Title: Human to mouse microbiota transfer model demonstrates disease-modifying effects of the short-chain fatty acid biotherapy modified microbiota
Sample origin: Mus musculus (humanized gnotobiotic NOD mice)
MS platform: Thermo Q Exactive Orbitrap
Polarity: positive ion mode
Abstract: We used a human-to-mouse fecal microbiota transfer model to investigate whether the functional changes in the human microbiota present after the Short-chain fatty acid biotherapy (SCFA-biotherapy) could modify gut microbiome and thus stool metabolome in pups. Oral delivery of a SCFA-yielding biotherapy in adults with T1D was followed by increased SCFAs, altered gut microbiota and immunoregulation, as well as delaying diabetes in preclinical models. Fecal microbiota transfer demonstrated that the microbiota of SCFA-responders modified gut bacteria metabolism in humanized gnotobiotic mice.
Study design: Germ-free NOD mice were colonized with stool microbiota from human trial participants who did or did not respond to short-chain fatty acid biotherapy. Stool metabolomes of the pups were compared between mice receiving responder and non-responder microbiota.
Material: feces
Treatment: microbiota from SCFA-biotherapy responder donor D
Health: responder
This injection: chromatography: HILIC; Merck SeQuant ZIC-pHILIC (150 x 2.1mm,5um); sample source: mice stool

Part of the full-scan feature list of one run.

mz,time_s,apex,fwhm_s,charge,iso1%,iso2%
119.055,675,1.4e6,14,-,-,-
526.779,675,9.7e5,24,-,-,-
144.618,676,4.8e6,15,-,-,-
310.139,676,3.3e6,27,-,-,-
150.042,676,9.7e5,5,-,-,-
260.113,677,4.0e6,27,-,-,-
112.051,677,4.0e6,16,-,-,-
245.161,677,3.6e6,16,-,-,-
402.191,677,3.2e6,9,-,-,-
266.160,677,1.1e6,12,-,-,-
374.157,677,3.5e6,42,1,17,-
188.103,677,3.1e6,16,-,-,-
236.129,677,2.6e6,12,-,-,-
150.080,677,1.7e6,15,-,-,-
322.189,677,1.4e6,14,-,-,-
280.165,677,1.3e6,16,-,-,-
184.047,677,1.1e6,10,-,-,-
484.248,677,1.0e6,16,-,-,-
302.136,678,3.7e6,38,-,-,-
277.090,678,3.6e6,17,-,-,-
158.093,678,1.8e6,15,-,-,-
235.093,678,1.3e6,17,-,-,-
157.098,679,1.6e6,16,-,-,-
415.183,679,1.2e6,14,-,-,-
369.166,679,9.8e5,21,-,-,-
385.257,680,2.8e6,28,1,26,-
356.709,680,2.6e6,20,-,-,-
150.071,680,2.2e6,16,-,-,-
150.038,680,2.2e6,5,-,-,-
294.181,680,1.5e6,19,-,-,-
359.241,681,2.3e6,42,-,-,-
483.246,682,4.0e6,14,-,-,-
314.172,682,3.2e6,16,-,-,-
228.087,682,2.8e6,40,-,-,-
194.023,682,1.4e6,13,-,-,-
446.225,682,1.1e6,27,-,-,-
213.086,683,3.3e6,38,-,-,-
151.057,683,1.4e6,8,-,-,-
138.049,683,1.3e6,14,-,-,-
357.211,683,1.1e6,19,-,-,-
234.015,683,1.1e6,12,-,-,-
102.055,684,1.9e6,12,-,-,-
182.103,684,1.6e6,13,-,-,-
403.231,684,1.0e6,14,-,-,-
353.131,684,1.0e6,28,-,-,-
331.235,685,4.7e6,47,1,16,-
216.098,685,4.4e6,50,-,-,-
565.767,685,2.1e6,15,2,72,-
111.055,685,2.0e6,18,-,-,-
362.193,685,1.6e6,54,-,-,-
332.147,685,1.6e6,18,-,-,-
193.132,685,1.6e6,21,-,-,-
299.123,685,1.2e6,36,-,-,-
350.137,685,1.1e6,22,-,-,-
330.168,685,1.0e6,16,-,-,-
345.130,686,2.4e6,13,-,-,-
246.097,686,2.2e6,63,-,-,-
271.129,686,1.7e6,45,-,-,-
236.114,686,1.6e6,27,-,-,-
277.118,686,1.3e6,29,-,-,-
380.154,686,1.3e6,26,-,-,-
274.128,686,1.2e6,34,-,-,-
261.181,686,1.1e6,16,-,-,-
312.156,686,1.0e6,16,-,-,-
257.125,687,2.6e6,27,-,-,-
272.125,687,2.2e6,17,-,-,-
150.042,687,1.2e6,5,-,-,-
194.049,687,1.1e6,18,-,-,-
294.120,688,2.5e6,27,-,-,-
307.166,688,2.1e6,16,-,-,-
296.123,688,1.3e6,26,-,-,-
186.088,688,1.2e6,18,-,-,-
389.251,688,1.1e6,12,-,-,-
319.164,688,1.1e6,16,-,-,-
221.114,688,4.3e6,38,-,-,-
391.187,688,2.5e6,19,-,-,-
251.139,688,1.1e6,22,-,-,-
280.140,689,4.2e6,50,-,-,-
281.113,689,2.8e6,25,-,-,-
543.273,689,2.3e6,20,2,59,-
357.250,689,2.3e6,29,-,-,-
236.150,689,2.2e6,14,-,-,-
253.081,689,1.1e6,12,-,-,-
354.165,689,1.1e6,22,-,-,-
454.194,689,1.0e6,31,-,-,-
382.129,689,9.8e5,49,-,-,-
202.108,690,3.1e6,54,-,-,-
371.181,690,1.5e6,29,-,-,-
258.134,690,1.3e6,55,-,-,-
231.134,690,1.3e6,18,-,-,-
263.089,690,1.2e6,13,-,-,-
241.107,690,1.2e6,16,-,-,-
180.077,691,3.0e6,16,-,-,-
111.044,691,2.9e6,22,-,-,-
389.204,691,2.0e6,50,-,-,-
357.165,692,2.3e6,38,-,-,-
221.094,692,2.2e6,20,-,-,-
241.082,692,1.2e6,16,-,-,-
329.085,693,1.0e6,67,-,-,-
468.172,693,1.0e6,31,-,-,-
416.214,693,9.7e5,13,-,-,-
276.144,694,1.7e6,20,-,-,-
206.067,694,1.6e6,15,-,-,-
293.114,695,3.1e6,23,-,-,-
315.118,695,2.0e6,21,-,-,-
225.087,695,1.6e6,28,-,-,-
344.165,695,1.5e6,14,-,-,-
372.186,695,1.2e6,51,-,-,-
170.970,695,1.2e6,15,-,-,-
173.056,695,1.0e6,16,-,-,-
217.069,695,1.0e6,40,-,-,-
243.134,696,4.8e6,19,-,-,-
197.093,696,1.2e6,29,-,-,-
172.097,696,1.1e6,44,-,-,-
275.074,696,1.1e6,19,-,-,-
295.129,697,4.3e6,44,-,-,-
189.142,697,1.4e6,13,-,-,-
229.069,698,2.4e6,26,-,-,-
189.096,698,2.1e6,6,-,-,-
194.118,698,1.5e6,48,-,-,-
189.147,698,1.1e6,6,-,-,-
432.211,698,1.0e6,40,-,-,-
244.129,699,3.2e6,33,-,-,-
295.165,699,2.2e6,16,-,-,-
320.164,699,2.0e6,16,-,-,-
144.066,699,1.9e6,20,-,-,-
179.129,699,1.0e6,11,-,-,-
148.097,699,4.7e6,33,-,-,-
155.054,699,4.5e6,14,-,-,-
138.055,699,4.2e6,18,-,-,-
173.129,699,3.8e6,14,-,-,-
211.106,699,3.7e6,16,-,-,-
414.203,699,3.4e6,21,-,-,-
227.080,699,2.2e6,15,-,-,-
292.103,699,1.8e6,65,-,-,-
317.172,699,1.5e6,12,-,-,-
195.135,699,9.8e5,16,-,-,-
133.072,700,2.8e6,14,-,-,-
381.188,700,1.9e6,15,-,-,-
355.163,700,1.2e6,12,-,-,-
462.241,700,1.1e6,16,-,-,-
387.188,700,1.0e6,28,-,-,-
255.097,702,2.5e6,23,-,-,-
191.129,702,1.7e6,14,-,-,-
413.192,702,1.5e6,16,-,-,-
340.150,702,1.4e6,22,-,-,-
298.141,703,1.1e6,43,-,-,-
262.140,704,1.0e6,13,-,-,-
274.105,705,3.2e6,17,-,-,-
434.226,705,2.6e6,17,-,-,-
222.134,705,2.0e6,20,-,-,-
316.685,705,1.9e6,68,-,-,-
296.086,705,1.4e6,16,-,-,-
185.065,706,3.4e6,17,-,-,-
342.211,706,1.9e6,13,-,-,-
334.162,706,1.2e6,33,-,-,-
654.310,706,1.1e6,17,-,-,-
388.123,706,1.0e6,39,-,-,-
349.161,707,1.6e6,19,-,-,-
310.177,707,1.1e6,31,-,-,-
184.109,708,2.4e6,17,-,-,-
379.198,709,1.8e6,15,-,-,-
275.124,710,3.2e6,48,-,-,-
330.115,710,2.5e6,28,-,-,-
380.195,710,1.3e6,19,-,-,-
215.140,710,1.4e6,31,-,-,-
346.161,710,1.4e6,17,-,-,-
266.139,710,1.1e6,18,-,-,-
205.083,711,2.4e6,37,-,-,-
297.105,711,2.3e6,37,-,-,-
224.113,711,1.5e6,53,-,-,-
401.168,711,1.4e6,63,-,-,-
397.170,711,1.3e6,52,-,-,-
351.177,711,9.9e5,17,-,-,-
206.045,712,2.3e6,24,-,-,-
316.138,712,1.1e6,37,-,-,-
242.064,712,1.0e6,17,-,-,-
230.140,713,1.8e6,20,-,-,-
389.252,713,1.5e6,19,-,-,-
202.119,713,1.5e6,17,-,-,-
301.139,713,1.2e6,28,-,-,-
499.204,713,9.7e5,32,-,-,-
260.125,714,4.9e6,52,-,-,-
348.177,714,1.9e6,77,-,-,-
222.055,714,1.8e6,13,-,-,-
198.124,714,1.2e6,16,-,-,-
305.171,715,9.8e5,28,-,-,-
234.078,716,4.5e6,76,-,-,-
301.115,716,3.6e6,29,-,-,-
321.167,716,1.7e6,27,1,31,-
264.145,716,1.6e6,26,-,-,-
198.088,717,3.6e6,16,-,-,-
416.262,717,2.0e6,19,1,33,-
257.114,717,1.6e6,43,-,-,-
263.111,717,9.9e5,15,-,-,-
183.066,718,3.1e6,16,-,-,-
238.071,718,2.1e6,24,-,-,-
323.097,718,1.8e6,27,-,-,-
336.067,718,1.3e6,25,-,-,-
230.103,719,4.0e6,19,-,-,-
317.160,719,1.9e6,15,-,-,-
216.087,719,1.7e6,23,-,-,-
208.635,719,1.6e6,17,-,-,-
275.096,720,3.3e6,21,-,-,-
313.153,720,3.2e6,17,-,-,-
165.055,720,2.8e6,16,-,-,-
289.207,720,1.2e6,22,-,-,-
219.118,720,1.0e6,41,-,-,-
209.139,721,1.4e6,17,-,-,-
310.165,721,9.9e5,18,-,-,-
199.070,721,2.1e6,28,-,-,-
332.194,721,1.3e6,24,-,-,-
328.199,721,1.0e6,17,-,-,-
213.099,722,4.1e6,53,-,-,-
240.097,722,2.5e6,40,-,-,-
201.088,722,1.9e6,34,-,-,-
330.155,722,1.8e6,37,-,-,-
144.077,722,1.2e6,12,-,-,-
196.072,722,1.1e6,18,-,-,-
344.146,722,1.0e6,19,-,-,-
104.071,723,2.1e6,17,-,-,-
631.313,723,2.0e6,17,1,33,-
476.747,723,1.1e6,19,2,69,-
211.072,725,4.2e6,16,1,13,-
289.176,725,3.0e6,15,-,-,-
285.055,725,2.1e6,15,-,-,-
217.155,725,2.1e6,18,-,-,-
347.125,725,1.7e6,30,-,-,-
642.805,725,1.0e6,26,-,-,-
213.124,726,5.0e6,100,1,11,-
168.066,726,4.6e6,15,-,-,-
302.183,726,1.6e6,13,-,-,-
227.087,726,1.6e6,15,-,-,-
331.130,726,1.4e6,31,-,-,-
130.602,726,1.0e6,16,-,-,-
403.230,726,9.9e5,23,-,-,-
274.177,726,9.6e5,27,-,-,-
278.124,727,4.8e6,27,-,-,-
284.137,727,3.2e6,16,-,-,-
204.124,727,3.2e6,17,-,-,-
361.245,727,2.2e6,18,-,-,-
164.046,727,1.9e6,21,-,-,-
375.238,727,1.4e6,13,-,-,-
428.179,727,1.2e6,18,-,-,-
323.653,728,4.1e6,14,2,42,-
646.300,728,2.1e6,13,-,-,-
187.072,728,1.5e6,18,-,-,-
226.081,728,1.4e6,25,-,-,-
352.151,728,1.2e6,26,-,-,-
346.209,728,1.0e6,16,-,-,-
418.230,728,1.0e6,16,-,-,-
304.188,728,9.8e5,26,-,-,-
172.109,729,4.4e6,15,-,-,-
203.103,729,2.7e6,24,-,-,-
318.130,729,2.1e6,24,1,29,-
642.304,729,1.5e6,19,-,-,-
363.141,729,1.1e6,16,-,-,-
195.077,729,1.0e6,20,-,-,-
248.125,730,4.3e6,36,-,-,-
239.140,730,4.2e6,16,-,-,-
345.225,730,3.5e6,19,1,17,-
239.103,730,3.3e6,26,-,-,-
273.108,730,1.6e6,22,-,-,-
306.119,730,1.6e6,39,-,-,-
295.092,730,1.0e6,35,-,-,-
340.126,730,1.0e6,16,-,-,-
196.061,731,2.5e6,16,-,-,-
205.119,731,2.1e6,14,-,-,-
631.815,731,1.3e6,18,-,-,-
130.097,731,1.1e6,15,-,-,-
247.080,731,1.1e6,20,-,-,-
310.115,731,3.4e6,17,-,-,-
399.177,731,3.2e6,50,1,28,-
276.108,731,2.0e6,20,-,-,-
280.105,731,1.5e6,31,-,-,-
271.141,732,1.8e6,17,-,-,-
397.136,732,1.3e6,18,-,-,-
370.123,732,1.0e6,22,-,-,-
497.758,732,9.6e5,23,2,63,-
242.114,733,2.5e6,30,-,-,-
270.110,733,1.4e6,38,-,-,-
325.101,733,1.2e6,22,-,-,-
147.077,734,3.1e6,21,-,-,-
204.098,734,2.4e6,26,-,-,-
339.115,734,1.0e6,24,-,-,-
274.104,734,1.0e6,5,-,-,-
417.245,734,1.0e6,12,-,-,-
335.161,736,4.6e6,14,1,20,-
341.147,736,2.2e6,16,-,-,-
253.130,736,1.8e6,15,-,-,-
254.150,736,1.7e6,15,-,-,-
375.225,736,1.2e6,25,-,-,-
408.100,736,9.9e5,47,-,-,-
348.142,737,2.5e6,28,-,-,-
311.037,737,2.5e6,27,-,-,-
445.246,737,2.1e6,25,-,-,-
289.152,738,4.9e6,18,1,18,-
259.129,738,4.0e6,44,-,-,-
194.632,738,2.2e6,20,-,-,-
228.033,738,1.5e6,25,-,-,-
393.709,738,1.2e6,19,2,44,-
549.769,738,1.1e6,24,2,86,-
163.061,738,1.0e6,20,-,-,-
200.093,739,2.6e6,15,-,-,-
371.194,739,2.3e6,16,-,-,-
215.140,739,2.0e6,17,-,-,-
203.140,739,2.0e6,18,-,-,-
184.109,739,1.9e6,17,-,-,-
357.178,739,1.5e6,26,-,-,-
243.146,739,1.5e6,15,-,-,-
113.035,739,1.1e6,24,-,-,-
318.082,740,2.9e6,25,-,-,-
241.130,740,2.8e6,20,-,-,-
425.178,740,2.5e6,18,-,-,-
118.094,740,2.0e6,12,-,-,-
340.162,740,1.6e6,15,1,29,-
442.193,740,1.4e6,16,-,-,-
174.088,740,1.4e6,15,-,-,-
346.161,740,1.2e6,15,-,-,-
222.077,740,9.9e5,9,-,-,-
258.097,741,3.2e6,31,-,-,-
447.159,741,2.9e6,17,-,-,-
257.075,741,2.3e6,15,-,-,-
194.103,741,1.6e6,15,-,-,-
410.167,741,1.5e6,55,-,-,-
402.246,741,1.2e6,23,-,-,-
207.098,741,2.5e6,35,-,-,-
118.096,741,2.1e6,12,-,-,-
118.102,741,1.5e6,9,-,-,-
118.072,742,2.8e6,5,-,-,-
409.182,742,2.6e6,17,-,-,-
202.043,742,2.3e6,15,-,-,-
339.155,742,1.5e6,22,-,-,-
168.069,742,1.0e6,9,-,-,-
162.077,743,3.7e6,23,-,-,-
247.141,743,3.3e6,15,-,-,-
206.066,743,1.9e6,17,-,-,-
224.129,743,1.8e6,25,-,-,-
371.240,743,1.4e6,25,-,-,-
330.131,743,1.2e6,27,-,-,-
425.240,744,3.2e6,15,1,30,-
216.124,745,1.2e6,19,-,-,-
119.083,745,1.0e6,16,-,-,-
174.039,746,3.1e6,16,-,-,-
193.090,746,1.4e6,18,-,-,-
371.145,746,1.4e6,14,-,-,-
234.134,746,1.3e6,19,-,-,-
389.239,746,1.2e6,14,-,-,-
211.106,747,2.8e6,16,-,-,-
203.053,747,2.0e6,30,-,-,-
203.086,747,1.3e6,19,-,-,-
256.093,748,9.9e5,23,-,-,-
243.109,749,1.4e6,24,-,-,-
276.144,749,1.1e6,15,-,-,-
348.193,750,2.6e6,15,-,-,-
253.155,750,1.9e6,13,-,-,-
314.171,750,1.3e6,18,-,-,-
195.038,750,1.0e6,12,-,-,-
241.082,750,9.8e5,35,-,-,-
148.097,751,2.7e6,25,-,-,-
234.918,751,2.1e6,58,-,-,-
231.171,751,1.5e6,16,-,-,-
345.129,751,1.5e6,17,-,-,-
145.061,751,1.1e6,14,-,-,-
144.066,751,9.6e5,32,-,-,-
373.209,751,1.4e6,15,-,-,-
343.234,751,1.3e6,18,-,-,-
173.056,752,1.4e6,18,-,-,-
262.092,752,1.1e6,6,-,-,-
203.075,752,1.1e6,14,-,-,-
270.097,753,4.3e6,45,-,-,-
314.208,753,3.3e6,42,-,-,-
343.163,753,2.8e6,17,-,-,-
240.123,753,2.2e6,15,-,-,-
273.002,753,2.0e6,11,-,-,-
258.134,753,1.8e6,17,-,-,-
566.160,753,1.6e6,20,-,-,-
334.125,753,1.5e6,25,-,-,-
114.066,753,1.3e6,22,-,-,-
281.635,753,1.2e6,4,-,-,-
352.150,753,1.0e6,12,-,-,-
116.055,754,4.0e6,9,-,-,-
433.039,754,2.8e6,55,-,-,-
279.101,754,1.8e6,23,-,-,-
427.245,754,1.7e6,18,-,-,-
273.120,754,1.3e6,23,-,-,-
306.159,754,1.1e6,11,-,-,-
587.138,755,1.8e6,24,-,-,-
472.282,755,1.1e6,32,-,-,-
403.182,755,1.1e6,34,-,-,-
701.494,756,2.1e6,86,-,-,-
323.192,756,2.1e6,19,-,-,-
307.093,756,2.0e6,16,-,-,-
357.141,756,1.5e6,17,-,-,-
208.118,756,1.3e6,28,-,-,-
353.171,756,1.1e6,16,-,-,-
309.664,756,1.0e6,14,-,-,-
241.118,756,9.9e5,26,-,-,-
175.080,756,9.7e5,7,-,-,-
327.158,757,2.7e6,16,-,-,-
